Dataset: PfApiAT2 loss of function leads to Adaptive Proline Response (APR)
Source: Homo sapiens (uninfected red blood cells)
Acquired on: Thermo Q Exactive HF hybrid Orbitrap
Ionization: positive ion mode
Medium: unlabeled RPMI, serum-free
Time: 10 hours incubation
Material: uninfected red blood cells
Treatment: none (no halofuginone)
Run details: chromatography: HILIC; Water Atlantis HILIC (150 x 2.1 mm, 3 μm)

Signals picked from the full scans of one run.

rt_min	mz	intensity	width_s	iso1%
13.03	124.087	3.8e5	5	-
13.05	141.958	9.0e5	1	-
13.07	141.958	8.7e5	5	5
13.08	125.986	9.0e5	3	-
13.08	160.023	3.8e5	123	-
13.08	124.087	2.9e5	1	-
13.10	216.095	2.4e5	7	-
13.11	144.982	7.5e5	14	-
13.12	124.087	3.9e5	2	-
13.12	186.214	6.8e5	3	-
13.12	186.213	5.6e5	9	-
13.12	187.218	3.0e5	6	-
13.12	72.081	2.5e5	8	-
13.12	125.986	1.3e6	3	-
13.12	129.139	6.6e5	10	-
13.12	249.184	3.4e5	19	-
13.12	157.083	2.1e5	49	-
13.14	141.958	7.5e5	2	5
13.15	187.218	2.4e5	3	-
13.19	72.081	2.0e5	2	-
13.19	187.218	2.3e5	1	-
13.21	125.986	1.0e6	2	-
13.21	129.139	6.8e5	15	-
13.21	186.214	6.4e5	3	-
13.21	186.213	6.0e5	8	-
13.21	89.060	2.2e5	36	-
13.22	144.982	6.6e5	3	-
13.22	72.081	2.7e5	4	-
13.23	187.218	2.9e5	2	-
13.23	124.087	3.4e5	1	12
13.24	118.086	1.5e6	29	-
13.24	125.986	1.0e6	4	-
13.28	186.213	6.5e5	7	-
13.28	186.228	5.9e5	6	-
13.29	107.070	3.6e5	134	-
13.29	163.133	1.6e6	47	-
13.29	125.986	1.1e6	5	-
13.29	83.060	3.7e5	36	-
13.29	72.081	2.5e5	3	-
13.29	129.052	1.9e5	42	-
13.30	124.087	3.6e5	2	-
13.30	187.218	2.8e5	10	-
13.31	124.087	3.2e5	1	-
13.33	124.087	3.8e5	9	-
13.33	72.081	2.2e5	6	-
13.36	216.096	2.2e5	22	-
13.37	125.986	9.2e5	2	-
13.38	280.187	9.3e5	10	20
13.38	186.213	5.6e5	6	-
13.40	158.154	5.2e5	259	-
13.42	187.218	2.8e5	2	-
13.43	72.081	2.3e5	1	-
13.44	203.223	1.2e6	61	-
13.45	125.986	1.0e6	4	-
13.45	186.213	6.4e5	9	-
13.45	188.228	7.6e5	292	-
13.45	84.960	3.9e5	3	-
13.45	72.081	2.2e5	4	-
13.46	186.214	6.4e5	4	-
13.46	187.218	3.4e5	3	-
13.47	144.982	6.7e5	13	-
13.47	129.139	6.0e5	31	-
13.50	104.107	2.5e5	1	-
13.52	187.218	2.8e5	2	-
13.53	214.081	3.9e5	48	-
13.53	118.065	7.0e5	23	-
13.55	118.086	1.5e6	9	-
13.56	187.218	2.8e5	2	-
13.58	125.986	1.2e6	3	-
13.58	144.982	7.0e5	28	-
13.58	186.213	6.0e5	9	-
13.58	124.087	3.9e5	5	-
13.59	146.980	3.6e5	65	-
13.60	187.218	2.9e5	2	-
13.60	118.087	1.2e6	2	-
13.62	72.081	2.5e5	7	-
13.62	84.960	4.5e5	94	-
13.63	186.214	5.8e5	8	-
13.63	187.218	3.7e5	3	-
13.66	118.065	6.2e5	7	-
13.67	125.986	9.8e5	4	-
13.67	141.958	9.5e5	35	4
13.67	124.087	3.0e5	4	-
13.67	187.218	2.9e5	2	-
13.67	104.107	2.1e5	1	-
13.68	102.128	3.7e5	47	-
13.69	186.213	5.7e5	9	-
13.70	200.201	2.9e5	66	18
13.71	187.218	2.9e5	2	-
13.74	187.218	2.6e5	2	-
13.75	186.233	2.7e5	65	-
13.75	141.958	8.9e5	2	6
13.75	124.087	2.7e5	1	-
13.75	72.081	2.2e5	2	-
13.76	187.218	2.7e5	4	-
13.79	186.213	5.7e5	5	-
13.80	124.087	2.9e5	2	14
13.81	141.958	9.2e5	2	5
13.83	187.218	2.9e5	1	-
13.83	125.986	1.1e6	5	-
13.84	131.162	7.1e5	16	-
13.84	186.213	6.6e5	4	-
13.84	124.087	3.1e5	2	-
13.86	187.218	2.7e5	2	-
13.86	124.087	3.0e5	1	-
13.88	215.089	2.6e5	3	-
13.88	118.086	1.3e6	4	-
13.88	118.065	6.3e5	8	-
13.88	187.218	2.0e5	2	-
13.89	141.958	9.3e5	8	3
13.89	186.228	5.4e5	15	-
13.90	186.213	5.1e5	8	-
13.90	797.104	2.1e5	2	-
13.91	187.218	2.4e5	10	-
13.92	757.349	4.0e5	3	-
13.93	757.199	2.7e5	1	-
13.95	721.335	2.1e5	2	-
13.96	186.215	4.1e5	4	-
13.96	757.499	3.4e5	3	-
13.96	758.349	2.0e5	2	-
13.97	215.089	2.5e5	4	-
13.98	141.958	9.2e5	25	-
13.99	688.639	2.1e5	1	-
13.99	721.571	2.3e5	2	-
13.99	799.629	2.0e5	3	-
14.00	759.199	2.7e5	2	-
14.00	756.999	2.1e5	6	-
14.00	721.667	2.2e5	2	-
14.01	797.472	2.3e5	2	-
14.01	759.497	2.0e5	6	-
14.02	723.190	2.0e5	3	-
14.02	759.448	2.5e5	3	-
14.03	722.332	2.8e5	2	-
14.05	796.103	2.9e5	2	-
14.06	799.208	2.4e5	5	-
14.06	759.197	1.9e5	2	-
14.06	798.313	2.6e5	2	-
14.07	688.500	5.6e5	4	-
14.07	799.367	2.2e5	2	-
14.07	689.591	2.2e5	3	-
14.07	799.470	2.2e5	3	-
14.07	799.262	2.2e5	3	-
14.07	756.400	2.5e5	2	-
14.07	798.367	2.2e5	3	-
14.07	722.381	4.1e5	2	-
14.07	658.697	2.0e5	3	-
14.08	688.455	4.4e5	2	-
14.08	799.418	3.0e5	4	-
14.08	722.190	2.5e5	4	-
14.08	759.398	2.2e5	2	100
14.08	687.679	2.1e5	2	-
14.08	759.347	1.9e5	3	-
14.08	758.500	3.5e5	2	-
14.08	796.209	3.0e5	2	-
14.08	759.247	2.8e5	3	-
14.08	797.999	2.2e5	5	-
14.09	658.654	2.2e5	4	-
14.09	796.365	2.1e5	4	-
14.09	721.048	4.2e5	7	-
14.09	798.524	3.0e5	3	-
14.09	722.522	3.0e5	2	-
14.09	759.148	2.9e5	2	61
14.09	794.315	2.5e5	2	-
14.10	757.499	6.7e5	2	-
14.10	797.577	2.8e5	5	-
14.10	722.475	2.4e5	4	-
14.10	799.575	2.3e5	2	-
14.10	758.699	2.1e5	3	-
14.11	794.209	2.3e5	1	-
14.11	688.455	5.4e5	6	-
14.11	758.600	3.8e5	1	-
14.11	754.898	2.4e5	6	-
14.11	756.544	2.2e5	2	-
14.11	755.196	2.2e5	2	-
14.11	798.420	3.2e5	6	-
14.11	723.284	2.6e5	3	-
14.11	759.497	2.3e5	8	-
14.11	793.469	2.1e5	3	69
14.11	754.595	2.1e5	2	-
14.12	757.048	4.3e5	5	-
14.12	688.410	4.2e5	3	-
14.12	793.947	2.2e5	2	-
14.12	799.890	2.1e5	4	-
14.12	688.546	4.6e5	6	-
14.12	758.198	4.1e5	2	-
14.12	756.747	2.4e5	2	-
14.13	759.245	3.6e5	4	-
14.13	796.259	2.0e5	2	-
14.13	799.472	3.4e5	1	-
14.13	798.104	2.9e5	2	-
14.13	755.246	2.6e5	2	-
14.13	720.618	2.6e5	7	-
14.13	799.310	2.3e5	3	-
14.13	687.818	2.0e5	5	-
14.14	796.893	7.7e5	4	-
14.14	721.096	4.9e5	4	-
14.14	758.297	4.6e5	2	-
14.14	722.333	4.0e5	4	37
14.14	797.474	4.0e5	3	-
14.14	798.471	3.5e5	2	-
